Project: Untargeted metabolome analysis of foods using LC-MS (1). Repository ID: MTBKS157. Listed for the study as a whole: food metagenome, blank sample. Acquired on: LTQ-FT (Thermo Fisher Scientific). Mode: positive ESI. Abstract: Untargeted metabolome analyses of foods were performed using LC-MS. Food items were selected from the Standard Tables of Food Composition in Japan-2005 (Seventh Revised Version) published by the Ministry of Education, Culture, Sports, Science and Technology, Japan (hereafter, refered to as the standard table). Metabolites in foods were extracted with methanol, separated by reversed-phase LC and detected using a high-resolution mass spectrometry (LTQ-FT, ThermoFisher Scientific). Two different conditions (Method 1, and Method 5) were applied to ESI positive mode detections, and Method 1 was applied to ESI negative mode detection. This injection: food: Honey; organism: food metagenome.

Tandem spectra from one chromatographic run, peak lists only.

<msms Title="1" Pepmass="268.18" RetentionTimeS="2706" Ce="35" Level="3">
<mz>212.080</mz>
<intensity>1000</intensity>
</msms>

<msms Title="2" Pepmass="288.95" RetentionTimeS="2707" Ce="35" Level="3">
<mz>135.091 271.137</mz>
<intensity>445 1000</intensity>
</msms>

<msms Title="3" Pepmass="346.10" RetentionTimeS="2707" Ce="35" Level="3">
<mz>182.974 202.273 292.144</mz>
<intensity>1000 503 902</intensity>
</msms>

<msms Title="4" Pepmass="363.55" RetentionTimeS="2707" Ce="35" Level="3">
<mz>153.134 210.171 259.940 302.904 344.923 345.545</mz>
<intensity>102 112 573 235 1000 156</intensity>
</msms>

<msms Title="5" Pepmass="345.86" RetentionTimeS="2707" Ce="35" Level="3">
<mz>148.231 310.061 343.144</mz>
<intensity>1000 837 881</intensity>
</msms>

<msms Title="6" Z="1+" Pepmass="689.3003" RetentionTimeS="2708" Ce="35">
<mz>291.020 385.166 453.111 524.344 609.238 629.387 635.408 652.317 653.123 661.535 671.548 672.541</mz>
<intensity>126 115 121 185 50 71 119 388 83 207 1000 71</intensity>
</msms>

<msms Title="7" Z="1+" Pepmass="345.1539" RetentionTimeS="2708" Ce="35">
<mz>126.988 156.907 182.167 183.018 183.989 185.070 200.784 203.046 263.142 265.299 269.071 270.252 274.143 280.343 280.991 293.061 301.032 311.169 329.112 330.148</mz>
<intensity>109 21 23 46 38 641 40 496 41 68 29 49 116 39 96 306 53 763 1000 42</intensity>
</msms>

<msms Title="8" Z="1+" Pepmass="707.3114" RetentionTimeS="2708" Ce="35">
<mz>453.323 527.512 542.310 546.515 580.922 671.584 688.616 689.345</mz>
<intensity>399 230 938 1000 556 130 469 922</intensity>
</msms>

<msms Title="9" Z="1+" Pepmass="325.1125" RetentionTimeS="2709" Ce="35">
<mz>144.871 162.879 212.227 229.163 240.968 252.915 258.206 259.042 265.268 268.163 269.139 271.054 288.237 288.860 307.127</mz>
<intensity>24 56 21 27 30 113 28 93 35 776 356 284 112 1000 168</intensity>
</msms>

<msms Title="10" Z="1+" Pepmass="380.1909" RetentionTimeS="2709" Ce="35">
<mz>237.276 282.305 291.142 309.119 310.227 311.323 328.179 335.267 337.252 346.212 358.128 363.276 364.038 372.159</mz>
<intensity>28 22 594 110 309 21 28 34 33 1000 24 505 820 45</intensity>
</msms>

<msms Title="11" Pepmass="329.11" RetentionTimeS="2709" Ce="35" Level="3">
<mz>108.860 121.217 127.062 148.738 167.079 173.886 183.083 185.032 202.965 213.123 215.156 227.189 228.987 256.967 268.720 271.431 275.157 285.009 293.189 298.386 301.330 311.181</mz>
<intensity>164 133 380 63 56 208 92 923 44 89 80 254 54 92 51 101 56 246 244 87 346 1000</intensity>
</msms>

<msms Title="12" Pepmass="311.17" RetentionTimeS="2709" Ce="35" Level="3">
<mz>108.967 111.171 123.017 125.013 127.102 137.205 139.098 147.169 148.833 159.117 183.717 185.008 206.870 218.826 247.190 249.320 251.126 265.042 275.259 293.226</mz>
<intensity>40 48 22 51 181 51 93 28 20 21 25 391 22 31 155 55 68 134 81 1000</intensity>
</msms>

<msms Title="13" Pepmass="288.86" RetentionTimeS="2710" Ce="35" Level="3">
<mz>211.064</mz>
<intensity>1000</intensity>
</msms>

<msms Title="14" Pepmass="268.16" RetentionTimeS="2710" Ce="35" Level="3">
<mz>212.097 252.143</mz>
<intensity>1000 30</intensity>
</msms>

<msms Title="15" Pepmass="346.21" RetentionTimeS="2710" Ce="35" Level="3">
<mz>109.794 182.953 184.033 310.195 328.092</mz>
<intensity>109 212 378 300 1000</intensity>
</msms>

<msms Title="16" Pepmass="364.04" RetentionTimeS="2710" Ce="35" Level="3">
<mz>136.242 291.149 346.299</mz>
<intensity>319 1000 349</intensity>
</msms>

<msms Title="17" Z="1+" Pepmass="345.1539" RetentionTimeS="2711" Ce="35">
<mz>144.971 165.070 182.986 185.059 188.236 202.247 202.988 263.060 274.135 280.282 280.984 293.124 301.288 311.150 329.176 330.289</mz>
<intensity>26 39 83 759 47 67 305 22 37 42 35 202 64 436 1000 79</intensity>
</msms>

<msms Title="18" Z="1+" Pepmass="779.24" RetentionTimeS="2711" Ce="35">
<mz>251.177 296.985 315.036 327.003 339.061 356.925 381.399 399.312 417.039 519.234 557.274 616.781 617.411 632.730 658.875 675.932 719.080 761.138</mz>
<intensity>20 296 31 58 43 620 52 141 1000 66 78 278 183 36 145 52 401 36</intensity>
</msms>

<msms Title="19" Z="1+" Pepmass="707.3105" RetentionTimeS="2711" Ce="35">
<mz>485.381 545.002 581.707 585.567 625.142 662.408 675.731 688.513 689.689</mz>
<intensity>472 280 142 469 390 327 73 256 1000</intensity>
</msms>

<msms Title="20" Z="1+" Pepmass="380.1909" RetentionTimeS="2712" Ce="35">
<mz>201.891 291.189 292.079 311.270 315.237 327.260 333.089 341.188 344.922 347.037 364.020 364.932</mz>
<intensity>39 126 265 57 20 30 38 86 53 1000 97 393</intensity>
</msms>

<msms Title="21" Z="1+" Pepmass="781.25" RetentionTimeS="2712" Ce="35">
<mz>297.118 299.282 356.914 359.024 363.099 399.484 401.145 417.202 418.101 419.255 600.993 616.923 619.152 631.127 661.147 691.167 703.216 721.097 737.425 744.974 762.548 763.256</mz>
<intensity>125 80 230 223 58 105 157 671 208 1000 157 65 885 129 271 234 76 401 63 118 75 372</intensity>
</msms>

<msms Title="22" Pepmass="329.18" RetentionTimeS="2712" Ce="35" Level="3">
<mz>109.047 121.191 126.873 137.823 139.154 154.820 185.049 198.378 201.242 202.966 213.164 229.387 238.183 246.992 275.151 281.290 283.319 285.307 286.933 293.147 301.221 311.170</mz>
<intensity>203 125 381 35 40 146 1000 34 100 74 38 49 32 57 92 91 150 117 44 275 57 801</intensity>
</msms>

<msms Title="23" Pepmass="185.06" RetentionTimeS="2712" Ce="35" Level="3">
<mz>107.160 110.988 120.947 130.944 139.046 148.827 156.875 167.374</mz>
<intensity>135 134 245 40 1000 343 153 166</intensity>
</msms>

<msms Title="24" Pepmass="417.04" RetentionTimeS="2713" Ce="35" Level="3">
<mz>255.086 297.119 314.932 327.000 339.107 356.982 369.294 381.198 386.999 399.126</mz>
<intensity>74 35 36 693 50 1000 65 178 50 961</intensity>
</msms>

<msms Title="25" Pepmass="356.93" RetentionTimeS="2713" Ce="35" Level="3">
<mz>297.106 306.766 338.431 339.220</mz>
<intensity>1000 47 45 31</intensity>
</msms>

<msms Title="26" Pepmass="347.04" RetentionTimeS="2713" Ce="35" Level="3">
<mz>185.084 202.574 203.192 293.004</mz>
<intensity>1000 64 57 125</intensity>
</msms>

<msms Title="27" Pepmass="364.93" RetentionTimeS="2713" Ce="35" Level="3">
<mz>217.194 292.279 318.190 320.012 334.072</mz>
<intensity>325 1000 721 618 448</intensity>
</msms>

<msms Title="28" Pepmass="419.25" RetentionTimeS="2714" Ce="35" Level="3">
<mz>227.575 299.106 317.318 329.098 333.865 341.054 358.938 401.201</mz>
<intensity>90 407 240 162 72 85 816 1000</intensity>
</msms>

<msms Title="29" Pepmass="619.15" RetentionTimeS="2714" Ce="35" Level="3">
<mz>298.703 312.863 328.914 357.014 358.232 401.168 416.995 417.989 419.177 456.500 457.481 499.567</mz>
<intensity>204 31 62 92 132 84 138 51 1000 54 43 88</intensity>
</msms>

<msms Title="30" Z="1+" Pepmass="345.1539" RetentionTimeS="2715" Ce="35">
<mz>109.040 127.044 137.017 144.924 147.107 165.069 182.952 200.897 245.120 278.066 278.912 291.054 309.217 327.114</mz>
<intensity>29 65 43 56 23 252 992 490 60 24 35 279 272 1000</intensity>
</msms>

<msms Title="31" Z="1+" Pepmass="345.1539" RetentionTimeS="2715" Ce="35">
<mz>144.947 165.198 184.982 202.851 215.203 263.215 268.928 270.081 280.759 283.172 285.205 293.138 301.257 311.111 329.152</mz>
<intensity>72 29 716 417 27 29 31 32 132 32 32 312 28 370 1000</intensity>
</msms>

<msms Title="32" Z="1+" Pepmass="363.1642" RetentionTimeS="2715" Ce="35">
<mz>228.257 248.251 249.224 277.177 292.120 294.347 295.967 305.206 305.888 309.126 319.941 325.329 327.097 331.255 333.102 344.872</mz>
<intensity>76 62 74 60 72 33 48 62 95 767 25 35 36 49 22 1000</intensity>
</msms>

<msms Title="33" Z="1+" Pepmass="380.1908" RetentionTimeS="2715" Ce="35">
<mz>201.015 291.779 328.907 332.375 345.286 346.180 347.063 364.321 365.217 373.396</mz>
<intensity>20 224 35 25 22 37 1000 345 130 28</intensity>
</msms>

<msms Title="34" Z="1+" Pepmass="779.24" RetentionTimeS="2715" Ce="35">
<mz>255.036 327.074 351.223 356.987 363.232 380.975 399.168 417.041 466.180 471.425 519.153 533.569 557.163 599.290 616.333 617.108 655.919 658.881 671.087 719.067 761.458 771.125</mz>
<intensity>179 29 59 314 23 124 113 1000 128 131 55 34 140 34 76 234 195 37 77 139 230 121</intensity>
</msms>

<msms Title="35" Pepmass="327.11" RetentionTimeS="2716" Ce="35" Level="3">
<mz>108.957 126.924 136.500 137.115 146.399 155.079 157.633 165.078 169.499 183.005 188.989 201.096 245.322 249.161 278.628 281.092 291.206 309.120</mz>
<intensity>32 164 107 167 20 78 44 488 21 839 26 24 32 35 39 29 107 1000</intensity>
</msms>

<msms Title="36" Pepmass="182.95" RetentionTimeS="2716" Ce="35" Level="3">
<mz>137.095 147.115 155.176 165.070</mz>
<intensity>39 70 29 1000</intensity>
</msms>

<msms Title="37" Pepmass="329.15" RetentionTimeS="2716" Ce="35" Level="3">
<mz>127.246 139.275 155.108 184.839 200.238 202.920 215.070 221.144 227.119 251.284 257.360 281.206 285.136 293.194 301.344 311.275</mz>
<intensity>83 229 166 1000 451 57 319 390 155 83 237 192 101 101 808 703</intensity>
</msms>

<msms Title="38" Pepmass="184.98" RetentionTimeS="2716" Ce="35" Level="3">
<mz>95.098 110.968 121.013 130.820 138.926 149.153 157.010 166.977</mz>
<intensity>41 243 560 87 1000 60 452 706</intensity>
</msms>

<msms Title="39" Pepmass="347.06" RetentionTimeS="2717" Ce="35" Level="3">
<mz>126.860 137.969 138.962 185.040 202.980 232.849 280.909 293.054 302.409 311.153 329.229</mz>
<intensity>562 100 110 575 1000 223 419 887 86 674 779</intensity>
</msms>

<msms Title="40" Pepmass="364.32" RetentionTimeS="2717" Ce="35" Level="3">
<mz>165.885 172.906 200.898 266.521 274.235 278.208 347.167</mz>
<intensity>1000 277 597 578 552 383 197</intensity>
</msms>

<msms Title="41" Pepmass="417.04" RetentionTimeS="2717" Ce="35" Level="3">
<mz>314.980 326.978 341.086 344.812 345.453 351.393 356.962 369.266 381.281 399.278</mz>
<intensity>425 1000 101 84 68 288 792 112 57 350</intensity>
</msms>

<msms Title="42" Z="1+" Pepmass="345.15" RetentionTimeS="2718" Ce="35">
<mz>109.008 126.989 137.145 145.047 146.876 155.000 164.985 182.953 200.937 207.186 209.030 231.074 237.188 245.031 266.754 278.782 291.142 295.969 309.213 327.042</mz>
<intensity>37 128 37 66 33 41 286 943 468 35 38 23 24 23 26 142 383 28 295 1000</intensity>
</msms>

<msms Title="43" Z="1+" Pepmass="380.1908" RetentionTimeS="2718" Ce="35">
<mz>291.269 292.212 347.057 364.298 365.193 373.109</mz>
<intensity>32 152 1000 103 84 29</intensity>
</msms>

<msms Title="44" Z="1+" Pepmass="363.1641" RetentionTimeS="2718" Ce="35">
<mz>109.134 165.006 200.908 237.279 255.312 272.893 274.026 295.284 308.256 309.341 316.992 322.279 327.322 331.264 332.324 335.211 344.155 345.185 346.060 353.757</mz>
<intensity>102 44 31 56 155 307 72 38 112 506 94 44 155 36 126 215 587 1000 44 55</intensity>
</msms>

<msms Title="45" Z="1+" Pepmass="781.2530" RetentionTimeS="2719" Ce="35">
<mz>257.040 273.046 281.226 298.873 327.086 329.154 357.008 359.012 399.015 401.141 417.146 419.039 559.067 601.160 618.539 619.256 661.352 672.849 703.091 721.303 746.348 763.177</mz>
<intensity>101 56 116 86 134 51 483 54 59 137 855 1000 92 116 160 324 113 58 42 250 72 361</intensity>
</msms>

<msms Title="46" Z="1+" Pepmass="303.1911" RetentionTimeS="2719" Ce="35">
<mz>119.996 121.082 166.093 168.117 184.095 186.051 200.223 202.054 240.180 257.208 268.155 275.072 285.095 286.216</mz>
<intensity>60 21 163 94 319 113 28 123 20 25 83 28 290 1000</intensity>
</msms>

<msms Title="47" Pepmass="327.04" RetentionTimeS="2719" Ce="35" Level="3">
<mz>116.917 119.100 127.133 137.042 165.058 183.013 225.007 232.900 261.116 263.302 273.155 279.284 281.237 291.435 309.212</mz>
<intensity>27 40 61 306 433 780 31 33 35 62 64 54 66 142 1000</intensity>
</msms>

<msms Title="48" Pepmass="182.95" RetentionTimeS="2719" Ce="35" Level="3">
<mz>119.067 137.076 147.141 165.093</mz>
<intensity>47 154 46 1000</intensity>
</msms>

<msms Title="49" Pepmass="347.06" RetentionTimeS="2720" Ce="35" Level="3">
<mz>126.627 185.094 247.277 263.125 280.859 293.125 329.213</mz>
<intensity>354 1000 161 106 285 402 600</intensity>
</msms>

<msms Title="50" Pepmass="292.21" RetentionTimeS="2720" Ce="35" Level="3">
<mz>201.983 262.199 282.941</mz>
<intensity>274 445 1000</intensity>
</msms>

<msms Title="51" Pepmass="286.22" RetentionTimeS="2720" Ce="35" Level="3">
<mz>121.137 204.211 240.395 268.157</mz>
<intensity>31 22 30 1000</intensity>
</msms>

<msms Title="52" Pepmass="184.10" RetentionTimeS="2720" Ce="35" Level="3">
<mz>99.106 138.079 166.140 167.243</mz>
<intensity>60 58 1000 175</intensity>
</msms>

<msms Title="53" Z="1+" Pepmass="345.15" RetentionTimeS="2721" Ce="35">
<mz>127.001 136.856 144.929 146.970 155.023 165.076 182.922 200.859 245.178 273.248 291.057 309.157 327.187</mz>
<intensity>65 60 26 31 38 162 1000 324 39 33 305 158 425</intensity>
</msms>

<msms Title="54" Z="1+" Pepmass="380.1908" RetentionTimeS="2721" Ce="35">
<mz>289.882 309.221 327.058 345.126 362.260 362.975</mz>
<intensity>63 80 27 1000 68 174</intensity>
</msms>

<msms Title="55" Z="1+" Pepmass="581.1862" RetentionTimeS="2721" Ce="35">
<mz>226.148 273.133 280.322 310.881 315.076 381.184 389.341 399.384 401.052 417.188 418.804 435.158 441.037 449.400 466.167 483.179 509.775 533.346 535.977 562.275 563.400</mz>
<intensity>90 125 540 148 70 70 98 415 998 213 91 335 191 369 280 72 139 376 101 77 1000</intensity>
</msms>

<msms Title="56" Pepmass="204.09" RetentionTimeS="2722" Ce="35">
<mz>97.004 109.949 113.974 125.918 127.017 137.981 143.899 145.098 149.947 156.018 162.135 162.977 167.956 186.105</mz>
<intensity>21 35 625 218 26 305 142 62 79 223 36 26 1000 339</intensity>
</msms>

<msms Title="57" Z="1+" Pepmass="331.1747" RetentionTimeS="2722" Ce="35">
<mz>121.030 123.101 126.953 133.002 144.850 150.981 152.986 166.842 168.982 187.054 195.068 198.187 213.266 231.016 232.225 254.904 259.083 265.259 276.863 281.284 295.215 313.244</mz>
<intensity>55 233 130 52 24 251 20 25 491 257 76 20 34 57 68 35 375 209 145 60 59 1000</intensity>
</msms>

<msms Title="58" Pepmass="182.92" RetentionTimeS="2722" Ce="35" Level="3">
<mz>119.123 137.064 146.785 165.024</mz>
<intensity>33 105 73 1000</intensity>
</msms>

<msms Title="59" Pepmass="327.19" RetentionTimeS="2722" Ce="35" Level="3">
<mz>137.173 148.795 159.282 165.036 183.089 236.278 291.085 309.098</mz>
<intensity>390 230 140 181 1000 169 909 767</intensity>
</msms>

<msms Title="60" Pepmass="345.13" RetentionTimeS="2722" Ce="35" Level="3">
<mz>126.948 137.070 165.120 183.002 200.970 227.180 245.131 255.067 263.217 277.984 278.824 290.520 291.167 309.122 327.216</mz>
<intensity>96 31 101 1000 269 25 22 36 29 66 315 49 203 94 201</intensity>
</msms>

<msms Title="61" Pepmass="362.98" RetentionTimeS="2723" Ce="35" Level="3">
<mz>145.017 228.338 331.142 344.577 345.310</mz>
<intensity>234 147 241 1000 758</intensity>
</msms>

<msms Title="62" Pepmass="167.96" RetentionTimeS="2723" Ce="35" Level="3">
<mz>108.073 109.912 122.231 126.019 127.030 137.857 150.028</mz>
<intensity>161 1000 205 551 322 233 887</intensity>
</msms>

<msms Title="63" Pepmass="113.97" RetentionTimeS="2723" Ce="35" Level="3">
<mz>95.903</mz>
<intensity>1000</intensity>
</msms>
